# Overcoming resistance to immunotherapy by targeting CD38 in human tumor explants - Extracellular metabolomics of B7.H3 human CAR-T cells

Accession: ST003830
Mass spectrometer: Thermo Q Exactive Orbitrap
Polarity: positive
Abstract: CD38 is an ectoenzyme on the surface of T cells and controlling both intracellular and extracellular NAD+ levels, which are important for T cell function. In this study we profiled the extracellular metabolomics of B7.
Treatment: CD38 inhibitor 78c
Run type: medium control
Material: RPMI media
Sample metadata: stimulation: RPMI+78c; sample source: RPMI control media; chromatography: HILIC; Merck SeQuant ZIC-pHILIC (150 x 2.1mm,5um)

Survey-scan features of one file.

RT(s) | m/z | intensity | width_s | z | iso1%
484 | 139.087 | 1.4e6 | 10 | - | -
484 | 242.114 | 1.3e6 | 5 | - | -
484 | 123.055 | 1.3e6 | 5 | - | -
484 | 225.099 | 1.3e6 | 5 | - | -
484 | 167.082 | 1.3e6 | 14 | - | -
484 | 109.076 | 1.3e6 | 5 | - | -
484 | 221.114 | 1.3e6 | 5 | - | -
484 | 231.135 | 1.3e6 | 8 | - | -
484 | 137.071 | 1.3e6 | 28 | - | -
484 | 187.144 | 1.2e6 | 5 | - | -
484 | 194.093 | 1.2e6 | 5 | - | -
484 | 203.139 | 1.1e6 | 18 | - | -
484 | 240.109 | 1.1e6 | 5 | - | -
484 | 127.050 | 1.1e6 | 5 | - | -
484 | 292.142 | 1.1e6 | 38 | - | -
484 | 257.077 | 1.1e6 | 5 | - | -
484 | 286.140 | 1.1e6 | 5 | - | -
484 | 274.140 | 1.1e6 | 5 | - | -
484 | 302.135 | 1.0e6 | 20 | - | -
484 | 234.098 | 1.0e6 | 8 | - | -
484 | 227.103 | 1.0e6 | 5 | - | -
484 | 200.103 | 1.0e6 | 5 | - | -
484 | 279.158 | 9.9e5 | 5 | - | -
484 | 290.124 | 9.9e5 | 5 | - | -
484 | 239.114 | 9.6e5 | 3 | - | -
484 | 125.107 | 9.6e5 | 5 | - | -
484 | 198.098 | 9.3e5 | 5 | - | -
484 | 412.088 | 9.2e5 | 5 | - | -
484 | 186.088 | 9.1e5 | 6 | - | -
484 | 260.125 | 9.0e5 | 7 | - | -
484 | 241.120 | 8.8e5 | 8 | - | -
484 | 207.098 | 8.8e5 | 10 | - | -
484 | 252.109 | 8.8e5 | 7 | - | -
484 | 129.066 | 8.7e5 | 6 | - | -
484 | 290.161 | 8.3e5 | 6 | - | -
484 | 149.071 | 8.3e5 | 6 | - | -
484 | 210.088 | 7.9e5 | 8 | - | -
484 | 202.180 | 7.9e5 | 58 | - | -
484 | 257.150 | 7.9e5 | 10 | - | -
484 | 228.134 | 7.8e5 | 5 | - | -
484 | 173.104 | 7.7e5 | 18 | - | -
484 | 314.135 | 7.4e5 | 5 | - | -
484 | 264.109 | 7.3e5 | 6 | - | -
484 | 332.146 | 7.3e5 | 9 | - | -
484 | 199.108 | 7.2e5 | 5 | - | -
484 | 601.134 | 6.8e5 | 8 | - | -
484 | 312.110 | 6.5e5 | 7 | - | -
484 | 237.196 | 6.4e5 | 7 | - | -
484 | 333.099 | 6.2e5 | 12 | - | -
484 | 297.078 | 6.2e5 | 10 | - | -
484 | 166.061 | 5.8e5 | 7 | - | -
484 | 255.098 | 5.7e5 | 13 | - | -
487 | 106.086 | 2.3e6 | 18 | - | -
487 | 287.081 | 1.9e6 | 13 | 1 | 12
487 | 216.113 | 3.8e5 | 38 | - | -
487 | 351.043 | 3.6e5 | 8 | - | -
487 | 471.187 | 3.5e5 | 14 | - | -
488 | 392.193 | 3.0e6 | 10 | 1 | 18
488 | 332.096 | 2.5e6 | 13 | - | -
488 | 349.053 | 2.4e6 | 10 | 1 | 14
488 | 310.113 | 2.3e6 | 14 | 1 | 15
488 | 329.062 | 1.8e6 | 9 | - | -
488 | 84.081 | 6.5e5 | 13 | - | -
488 | 380.049 | 4.8e5 | 22 | - | -
488 | 348.069 | 4.0e5 | 13 | - | -
489 | 951.268 | 6.3e5 | 13 | - | -
489 | 376.135 | 4.7e5 | 23 | - | -
489 | 248.124 | 4.1e5 | 49 | - | -
490 | 241.130 | 2.5e6 | 17 | 1 | 13
490 | 318.130 | 8.5e5 | 13 | - | -
490 | 246.108 | 8.2e5 | 17 | - | -
490 | 205.082 | 4.2e5 | 13 | - | -
491 | 167.053 | 6.9e5 | 8 | - | -
491 | 178.123 | 3.9e5 | 79 | - | -
491 | 329.030 | 3.5e5 | 12 | - | -
492 | 159.077 | 2.8e6 | 15 | - | -
492 | 310.096 | 2.1e6 | 12 | 1 | 10
492 | 164.067 | 7.9e5 | 64 | - | -
492 | 128.107 | 5.7e5 | 97 | - | -
492 | 951.378 | 5.4e5 | 8 | - | -
492 | 341.084 | 3.8e5 | 9 | - | -
494 | 950.934 | 1.5e6 | 20 | - | -
494 | 950.712 | 1.4e6 | 25 | - | -
494 | 292.085 | 1.3e6 | 12 | 1 | 21
494 | 244.064 | 9.2e5 | 10 | - | -
494 | 186.076 | 7.2e5 | 25 | - | -
494 | 271.093 | 4.4e5 | 25 | - | -
495 | 283.140 | 3.5e6 | 17 | 1 | 14
495 | 172.133 | 2.3e6 | 61 | - | -
495 | 950.823 | 1.8e6 | 18 | - | -
495 | 261.108 | 1.4e6 | 16 | 1 | 19
495 | 109.101 | 4.8e5 | 66 | - | -
495 | 365.174 | 4.4e5 | 24 | - | -
495 | 261.054 | 4.3e5 | 8 | - | -
495 | 140.071 | 4.0e5 | 24 | - | -
495 | 296.073 | 3.9e5 | 26 | - | -
496 | 232.082 | 3.5e6 | 13 | 1 | 12
496 | 166.061 | 1.7e6 | 13 | - | -
496 | 951.045 | 1.1e6 | 25 | - | -
496 | 166.110 | 5.7e5 | 15 | - | -
